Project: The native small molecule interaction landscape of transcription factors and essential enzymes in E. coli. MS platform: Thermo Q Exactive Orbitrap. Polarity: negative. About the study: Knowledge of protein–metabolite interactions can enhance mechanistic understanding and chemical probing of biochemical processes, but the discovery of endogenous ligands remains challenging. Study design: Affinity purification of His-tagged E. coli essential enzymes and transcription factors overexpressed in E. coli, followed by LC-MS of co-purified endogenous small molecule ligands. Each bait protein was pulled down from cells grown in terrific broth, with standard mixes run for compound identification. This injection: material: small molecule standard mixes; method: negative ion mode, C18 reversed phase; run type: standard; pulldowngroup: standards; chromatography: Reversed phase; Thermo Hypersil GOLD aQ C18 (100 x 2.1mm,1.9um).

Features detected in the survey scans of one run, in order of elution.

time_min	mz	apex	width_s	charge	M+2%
4.13	293.176	4.5e6	5	1	-
4.13	236.105	1.6e6	5	1	-
4.13	423.133	4.5e5	5	1	-
4.13	283.191	3.0e5	7	1	-
4.13	377.128	2.9e5	5	1	-
4.13	192.115	2.1e5	5	-	-
4.13	507.085	1.5e5	5	-	-
4.13	320.057	1.5e5	5	-	-
4.18	283.061	5.0e5	8	1	-
4.20	263.129	1.1e5	7	-	-
4.21	321.113	3.8e5	6	1	-
4.23	339.199	3.5e6	13	1	5
4.23	327.128	2.8e5	36	-	-
4.23	396.874	1.8e5	104	-	-
4.23	294.911	1.3e5	120	-	-
4.26	239.067	1.5e5	9	-	-
4.28	194.081	1.2e5	5	-	-
4.29	378.882	8.8e5	144	-	-
4.29	376.919	3.4e5	124	1	-
4.29	480.844	1.6e5	103	-	-
4.31	409.155	3.2e5	4	1	-
4.31	309.207	1.8e5	7	-	-
4.34	307.077	3.6e5	6	-	-
4.34	653.301	2.9e5	10	1	-
4.34	378.917	1.7e5	103	-	-
4.36	373.184	1.1e7	5	1	4
4.37	255.196	1.5e6	7	1	-
4.37	397.107	2.3e5	7	1	-
4.39	341.233	2.9e5	10	1	-
4.39	241.180	1.5e5	24	-	-
4.41	208.097	2.9e5	5	-	-
4.41	410.177	1.6e5	10	-	-
4.41	313.238	1.3e5	31	-	-
4.42	289.086	3.4e5	7	1	-
4.44	157.122	2.7e6	6	1	-
4.44	287.081	6.5e5	5	1	-
4.44	345.131	4.2e5	9	1	-
4.44	379.143	3.6e5	9	1	-
4.44	417.038	2.3e5	7	-	-
4.44	273.102	2.1e5	6	-	-
4.44	243.108	2.0e5	8	-	-
4.44	245.106	1.7e5	8	-	-
4.44	350.934	1.7e5	10	-	-
4.44	377.145	1.6e5	9	-	-
4.44	625.269	1.2e5	6	-	-
4.45	277.144	6.4e7	9	1	2
4.45	407.102	5.2e6	9	1	3
4.45	393.122	1.9e6	9	1	-
4.45	537.059	1.7e6	9	1	5
4.45	391.124	1.0e6	9	1	-
4.45	509.064	7.9e5	9	1	7
4.45	521.082	6.9e5	9	1	60
4.45	233.154	6.6e5	9	1	-
4.45	259.086	6.2e5	9	1	-
4.45	493.087	3.1e5	9	1	82
4.45	639.248	2.8e5	7	1	-
4.45	667.017	2.7e5	9	1	-
4.45	213.605	2.6e5	9	-	-
4.45	475.089	2.6e5	8	1	-
4.45	491.125	2.4e5	9	-	-
4.45	507.102	2.4e5	9	1	31
4.45	391.285	2.3e5	5	-	-
4.45	639.022	1.9e5	10	-	-
4.45	623.045	1.6e5	9	1	39
4.45	257.212	1.4e5	8	-	-
4.45	389.043	1.4e5	7	-	-
4.45	493.122	1.3e5	8	1	-
4.45	492.127	1.3e5	7	-	-
4.45	505.104	1.3e5	8	-	-
4.45	769.205	1.2e5	5	-	-
4.45	411.094	1.2e5	9	-	-
4.47	379.107	2.4e5	10	-	-
4.47	248.971	2.0e5	10	-	-
4.47	651.040	1.5e5	9	1	84
4.49	262.939	1.1e6	127	-	-
4.50	448.306	1.3e7	26	1	5
4.50	243.196	2.7e5	6	-	-
4.50	425.103	1.9e5	13	1	-
4.50	313.078	1.2e5	4	-	-
4.52	533.262	2.1e5	29	-	-
4.53	311.222	1.9e5	19	-	-
4.55	508.821	1.3e5	97	-	-
4.57	516.279	2.1e5	23	-	-
4.57	576.811	1.5e5	84	-	-
4.57	646.238	1.5e5	20	-	-
4.58	532.258	6.6e5	25	-	-
4.58	662.216	2.9e5	22	-	-
4.58	374.921	2.5e5	121	-	-
4.58	404.861	1.7e5	145	-	-
4.60	325.238	2.7e5	8	1	-
4.63	708.222	2.2e5	23	-	-
4.63	473.282	2.1e5	19	1	-
4.63	520.838	1.3e5	93	-	-
4.65	578.264	7.9e5	24	1	-
4.65	458.873	1.9e5	102	1	-
4.65	446.869	1.3e5	96	-	-
4.66	326.901	1.9e5	191	-	-
4.68	257.175	6.0e5	21	1	-
4.68	508.839	1.3e5	53	-	-
4.73	501.134	2.9e5	7	1	-
